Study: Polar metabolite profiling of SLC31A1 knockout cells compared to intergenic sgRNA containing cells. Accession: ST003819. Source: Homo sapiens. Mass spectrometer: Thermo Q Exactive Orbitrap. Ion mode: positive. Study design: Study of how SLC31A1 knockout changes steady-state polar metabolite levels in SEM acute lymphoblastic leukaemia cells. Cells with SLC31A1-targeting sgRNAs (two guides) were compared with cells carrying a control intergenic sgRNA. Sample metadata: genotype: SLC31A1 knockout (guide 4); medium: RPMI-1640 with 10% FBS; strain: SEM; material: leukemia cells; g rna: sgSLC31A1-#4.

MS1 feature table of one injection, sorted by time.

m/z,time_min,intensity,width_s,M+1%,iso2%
325.102,6.98,4.6e5,9,-,-
331.065,6.98,4.3e5,9,-,-
212.067,6.98,3.7e5,6,-,-
326.086,6.98,3.7e5,22,-,-
287.075,6.98,3.2e5,14,-,-
327.069,6.98,2.8e5,7,-,-
287.087,6.98,2.7e5,28,-,-
172.097,6.98,2.6e5,13,-,-
342.081,6.98,2.6e5,10,-,-
288.071,6.98,2.6e5,22,-,-
282.060,6.98,2.5e5,32,-,-
205.082,6.98,2.3e5,8,-,-
330.081,6.98,2.3e5,28,-,-
210.040,6.98,2.3e5,10,-,-
80.049,6.98,2.3e5,17,-,-
406.134,6.98,2.2e5,20,-,-
166.050,7.00,1.4e6,10,-,-
170.045,7.00,1.2e6,28,-,-
200.092,7.00,1.1e6,13,-,-
158.081,7.00,9.8e5,16,-,-
266.077,7.00,8.4e5,9,-,-
272.076,7.00,8.0e5,25,-,-
140.047,7.00,7.6e5,8,-,-
283.092,7.00,7.1e5,21,-,-
299.087,7.00,5.5e5,14,-,-
163.050,7.00,4.9e5,10,-,-
236.093,7.00,4.8e5,5,-,-
214.119,7.00,3.4e5,58,-,-
236.076,7.00,3.4e5,16,-,-
245.065,7.00,3.4e5,13,-,-
129.102,7.00,2.8e5,11,-,-
175.079,7.00,2.3e5,22,-,-
216.087,7.02,2.3e6,24,-,-
241.082,7.02,1.6e6,14,-,-
146.081,7.02,1.5e6,21,-,-
128.071,7.02,1.5e6,14,-,-
305.086,7.02,1.3e6,10,-,-
134.081,7.02,1.3e6,25,-,-
285.108,7.02,1.2e6,22,-,-
169.097,7.02,8.6e5,15,-,-
186.124,7.02,8.2e5,13,-,-
312.092,7.02,4.9e5,16,-,-
182.081,7.02,3.9e5,28,-,-
187.126,7.02,3.6e5,53,-,-
178.071,7.02,3.6e5,23,-,-
164.055,7.02,3.4e5,21,-,-
276.064,7.02,3.3e5,8,-,-
178.050,7.02,3.0e5,18,-,-
258.060,7.02,2.9e5,20,-,-
203.116,7.02,2.8e5,7,-,-
109.076,7.02,2.6e5,10,-,-
195.037,7.04,7.6e5,10,-,-
157.054,7.04,6.7e5,10,-,-
354.103,7.04,6.5e5,15,-,-
228.196,7.04,4.6e5,49,-,-
190.082,7.04,4.3e5,10,-,-
118.050,7.04,4.2e5,21,-,-
179.044,7.04,3.9e5,13,-,-
331.113,7.04,3.3e5,39,-,-
284.033,7.04,3.1e5,6,-,-
228.050,7.04,2.5e5,11,-,-
226.118,7.04,2.5e5,13,-,-
160.060,7.06,6.2e5,22,-,-
197.056,7.06,5.2e5,23,-,-
177.087,7.06,2.9e5,12,-,-
760.581,7.06,2.5e5,17,-,-
345.080,7.06,2.2e5,7,-,-
190.071,7.08,2.2e6,20,-,-
144.982,7.08,2.0e6,92,-,-
168.029,7.08,1.7e6,14,-,-
262.092,7.08,1.4e6,28,-,-
208.024,7.08,4.6e5,13,-,-
290.134,7.08,4.1e5,17,-,-
146.045,7.08,2.9e5,20,-,-
400.243,7.08,2.3e5,20,-,-
146.980,7.09,9.2e5,43,-,-
195.076,7.09,8.5e5,26,-,-
260.124,7.09,7.9e5,18,-,-
322.124,7.09,6.1e5,10,-,-
251.102,7.09,6.1e5,15,-,-
203.066,7.09,3.3e5,9,-,-
98.060,7.09,2.4e5,41,-,-
282.108,7.09,2.4e5,18,-,-
124.039,7.11,8.4e5,25,-,-
122.024,7.11,6.1e5,14,-,-
272.124,7.11,4.9e5,36,-,-
219.050,7.11,4.4e5,12,-,-
147.076,7.11,3.8e5,15,-,-
296.148,7.11,3.7e5,8,-,-
194.048,7.11,2.7e5,32,-,-
235.092,7.11,2.7e5,9,-,-
788.612,7.11,2.3e5,10,-,-
168.138,7.11,2.3e5,47,-,-
270.108,7.11,2.3e5,29,-,-
276.119,7.11,2.2e5,16,-,-
192.050,7.13,1.8e6,9,-,-
114.055,7.13,1.7e6,24,-,-
250.092,7.13,1.6e6,18,-,-
171.040,7.13,1.1e6,10,-,-
228.098,7.13,4.8e5,28,-,-
136.060,7.13,4.3e5,16,-,-
175.071,7.13,2.8e5,21,-,-
207.076,7.13,2.8e5,15,-,-
294.081,7.13,2.7e5,9,-,-
97.028,7.13,2.6e5,8,-,-
254.113,7.13,2.4e5,15,-,-
196.060,7.15,2.1e6,14,-,-
277.103,7.15,8.8e5,17,-,-
247.100,7.15,7.2e5,16,-,-
174.040,7.15,6.4e5,8,-,-
361.076,7.15,4.3e5,22,-,-
176.055,7.15,3.3e5,13,-,-
213.123,7.15,3.2e5,16,-,-
214.032,7.15,2.8e5,9,-,-
250.082,7.15,2.6e5,13,-,-
123.097,7.17,7.4e5,10,-,-
304.150,7.17,6.6e5,59,-,-
128.082,7.17,4.4e5,14,-,-
306.099,7.17,4.1e5,8,-,-
263.076,7.17,2.4e5,5,-,-
306.081,7.17,2.4e5,10,-,-
194.066,7.19,2.2e6,9,-,-
245.076,7.19,7.6e5,18,-,-
296.076,7.19,5.6e5,13,-,-
216.050,7.19,5.3e5,12,-,-
212.103,7.19,4.5e5,15,-,-
358.197,7.19,3.9e5,16,-,-
221.124,7.19,3.1e5,8,-,-
288.107,7.21,1.7e6,20,14,-
256.092,7.21,7.3e5,12,-,-
222.106,7.21,6.3e5,14,-,-
214.099,7.21,4.5e5,24,-,-
181.061,7.21,4.5e5,29,-,-
206.066,7.21,4.3e5,21,-,-
120.069,7.21,4.2e5,15,-,-
207.098,7.21,3.4e5,16,-,-
167.045,7.23,3.9e5,8,-,-
366.139,7.23,3.5e5,29,-,-
428.139,7.23,3.3e5,9,-,-
382.133,7.23,3.2e5,29,-,-
218.085,7.23,2.6e5,16,-,-
317.134,7.23,2.5e5,18,-,-
103.039,7.25,1.6e6,14,-,-
260.113,7.25,1.2e6,12,-,-
85.028,7.25,7.0e5,16,-,-
272.087,7.25,6.1e5,12,-,-
223.095,7.25,4.8e5,14,-,-
96.044,7.25,4.4e5,22,-,-
349.140,7.25,4.3e5,15,-,-
212.106,7.25,3.8e5,15,-,-
290.123,7.25,3.5e5,43,-,-
326.107,7.25,3.5e5,18,-,-
266.123,7.25,2.7e5,9,-,-
127.039,7.25,2.7e5,13,-,-
215.094,7.25,2.6e5,18,-,-
253.111,7.25,2.4e5,12,-,-
278.123,7.27,2.2e6,12,12,-
187.108,7.27,8.0e5,17,-,-
156.102,7.27,8.0e5,9,-,-
326.070,7.27,6.7e5,21,-,-
260.053,7.27,6.3e5,13,-,-
451.172,7.27,3.5e5,14,-,-
121.063,7.27,3.5e5,15,-,-
188.075,7.27,3.0e5,10,-,-
221.102,7.27,2.5e5,12,-,-
215.066,7.29,1.7e6,24,-,-
222.011,7.29,2.7e5,15,-,-
151.050,7.29,2.5e5,13,-,-
120.031,7.29,2.2e5,8,-,-
246.145,7.31,1.2e6,16,-,-
204.159,7.31,3.2e5,10,-,-
248.124,7.31,2.4e5,40,-,-
137.035,7.32,1.5e6,12,-,-
116.104,7.32,1.3e6,7,-,-
169.097,7.34,1.4e6,13,-,-
100.039,7.34,2.3e5,9,-,-
116.076,7.36,1.4e6,12,-,-
116.065,7.36,9.5e5,13,-,-
116.063,7.36,7.0e5,10,-,-
122.080,7.36,6.3e5,12,-,-
122.089,7.36,4.2e5,7,-,-
155.010,7.36,3.6e5,10,-,-
124.089,7.36,3.5e5,7,-,-
191.164,7.36,3.5e5,137,-,-
161.056,7.36,3.1e5,9,-,-
231.134,7.36,2.5e5,17,-,-
209.044,7.36,2.3e5,18,-,-
73.065,7.36,2.2e5,36,-,-
157.097,7.38,2.1e6,13,9,-
117.067,7.40,2.1e6,5,-,-
121.087,7.40,6.4e5,13,-,-
163.111,7.40,3.7e5,14,-,-
176.092,7.42,1.9e6,49,-,-
294.132,7.42,3.6e5,9,-,-
354.202,7.42,2.7e5,16,-,-
120.044,7.44,1.7e6,13,-,-
117.068,7.44,1.6e6,10,-,-
116.105,7.44,1.2e6,10,-,-
174.053,7.44,3.0e5,10,-,-
150.066,7.44,2.7e5,10,-,-
